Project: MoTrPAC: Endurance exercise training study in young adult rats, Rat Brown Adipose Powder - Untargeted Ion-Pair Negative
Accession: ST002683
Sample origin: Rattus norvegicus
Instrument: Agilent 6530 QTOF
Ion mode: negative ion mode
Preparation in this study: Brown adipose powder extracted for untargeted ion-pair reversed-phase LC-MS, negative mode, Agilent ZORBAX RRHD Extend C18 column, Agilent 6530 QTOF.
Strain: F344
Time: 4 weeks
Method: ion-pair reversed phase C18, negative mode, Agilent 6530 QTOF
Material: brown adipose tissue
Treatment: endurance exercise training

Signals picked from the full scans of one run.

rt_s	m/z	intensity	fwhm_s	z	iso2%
822	736.056	2.8e3	15	-	-
822	718.043	2.7e3	14	-	-
823	231.943	6.3e3	107	-	-
823	613.019	3.4e3	14	-	-
823	710.042	3.2e3	50	-	-
823	634.024	3.0e3	24	-	-
823	702.037	2.9e3	11	-	-
823	652.022	2.3e3	14	-	-
824	661.024	3.8e3	15	-	-
824	688.042	3.1e3	18	-	-
824	716.039	3.0e3	21	-	-
824	738.046	2.6e3	40	-	-
824	918.225	2.4e3	8	-	-
825	537.343	9.1e3	6	1	-
825	761.037	3.4e3	12	-	-
825	700.030	2.4e3	15	-	-
826	555.251	6.8e3	5	-	-
826	712.412	2.9e3	7	-	-
826	773.039	2.7e3	7	-	-
826	563.007	2.5e3	13	-	-
826	445.303	2.4e3	6	-	-
827	1019.701	1.2e4	4	1	-
827	838.542	7.9e3	6	1	-
827	141.017	6.5e3	4	-	-
827	525.343	5.0e3	6	-	-
827	621.360	4.8e3	4	-	-
827	515.314	4.7e3	6	-	-
827	796.496	4.2e3	5	1	-
827	782.479	4.1e3	5	-	-
827	719.031	3.6e3	12	1	99
827	677.027	3.2e3	12	-	-
827	826.041	2.3e3	25	-	-
828	655.012	3.7e3	13	-	-
828	579.251	3.5e3	4	-	-
828	551.003	2.8e3	6	-	-
828	807.044	2.8e3	12	-	-
828	599.013	2.5e3	11	-	-
828	565.010	2.5e3	11	-	-
829	964.268	7.1e3	6	1	-
829	323.186	4.2e3	4	-	-
829	675.024	3.2e3	10	-	-
829	806.055	2.4e3	35	-	-
829	555.007	2.3e3	10	-	-
830	988.268	8.4e3	6	1	15
830	953.043	3.6e3	66	-	-
830	689.025	2.9e3	12	-	-
830	1010.250	2.7e3	7	-	-
830	986.252	2.4e3	5	-	-
830	531.002	2.3e3	14	-	-
830	822.049	2.3e3	8	-	-
830	760.050	2.3e3	7	-	-
831	498.290	7.0e3	6	-	-
831	496.304	5.7e3	6	1	-
832	665.021	3.0e3	12	-	-
832	514.361	2.6e3	4	-	-
832	474.223	2.4e3	14	-	-
833	287.122	1.0e4	4	-	-
833	609.012	2.4e3	7	-	-
834	996.740	9.4e3	10	-	-
834	492.257	3.8e3	4	-	-
835	475.284	6.8e3	6	-	-
835	1166.694	6.3e3	10	-	-
835	1038.021	4.5e3	26	-	-
835	426.260	4.2e3	5	-	-
835	484.276	2.4e3	17	-	-
836	473.219	6.6e3	14	-	-
836	500.288	3.5e3	6	-	-
836	1129.056	2.5e3	9	-	-
838	469.262	2.9e3	8	-	-
839	130.939	1.2e4	45	-	-
839	1085.021	2.9e3	7	-	-
840	979.980	1.0e4	11	-	-
840	920.210	7.2e3	6	1	-
840	473.202	5.3e3	10	-	-
840	401.323	3.5e3	5	-	-
840	280.148	3.1e3	12	-	-
840	328.187	3.0e3	10	-	-
840	1163.021	2.5e3	6	-	-
841	911.731	9.7e3	10	-	-
841	231.934	6.2e3	11	-	-
841	953.003	4.6e3	12	-	-
841	1113.012	2.8e3	11	-	-
841	1067.000	2.6e3	7	-	-
841	472.242	2.6e3	5	-	-
841	1195.014	2.5e3	5	-	-
842	656.808	1.3e4	10	-	-
842	741.782	1.2e4	10	-	-
842	996.706	1.0e4	10	-	-
842	1081.680	9.1e3	10	-	-
842	316.909	6.9e3	10	-	-
842	983.967	6.0e3	45	-	-
842	1049.021	2.5e3	6	-	-
842	467.270	2.4e3	10	-	-
843	1183.017	3.2e3	10	-	-
843	1167.014	3.0e3	11	-	-
843	1197.021	2.9e3	12	-	-
843	1109.010	2.8e3	10	-	-
843	1071.013	2.7e3	10	-	-
843	1055.013	2.6e3	10	-	-
844	471.247	5.5e3	10	-	-
